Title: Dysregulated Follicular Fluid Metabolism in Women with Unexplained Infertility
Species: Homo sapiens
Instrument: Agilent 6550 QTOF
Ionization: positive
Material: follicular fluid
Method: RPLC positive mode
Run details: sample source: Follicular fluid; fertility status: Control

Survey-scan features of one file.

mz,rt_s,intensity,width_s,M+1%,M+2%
163.038,120,1.2e3,36,-,-
114.015,120,1.2e3,166,-,-
133.967,120,8.4e2,30,-,-
127.555,125,4.2e3,169,-,-
349.192,125,2.9e3,29,-,-
315.010,125,2.8e3,166,-,-
162.051,125,1.4e3,146,-,-
272.157,125,1.3e3,29,-,-
296.143,125,1.1e3,33,-,-
103.954,125,7.2e2,101,-,-
236.146,128,1.1e4,22,16,-
142.120,128,8.2e3,33,-,-
144.063,128,5.0e3,92,-,-
188.125,128,4.7e3,34,-,-
146.025,128,4.0e3,210,-,-
257.041,128,2.7e3,146,-,-
224.125,128,2.6e3,26,-,-
252.140,128,2.4e3,29,-,-
206.984,128,1.3e3,170,-,-
184.096,128,1.1e3,33,-,-
324.192,128,1.0e3,21,-,-
210.084,128,1.0e3,26,-,-
155.972,128,7.0e2,41,-,-
203.112,128,5.8e2,33,-,-
212.091,128,5.8e2,49,-,-
317.008,128,5.4e2,98,-,-
131.116,134,1.6e4,47,-,-
190.069,134,1.1e4,165,-,-
245.125,134,7.5e3,55,22,-
255.044,134,2.3e3,170,-,-
188.172,134,2.1e3,33,-,-
226.102,134,2.1e3,55,-,-
211.088,134,2.0e3,55,-,-
126.126,134,1.5e3,33,-,-
362.167,134,1.3e3,32,-,-
238.104,134,1.3e3,33,-,-
159.063,134,1.2e3,53,-,-
129.067,134,9.7e2,29,-,-
189.018,134,9.5e2,64,-,-
124.111,134,9.1e2,56,-,-
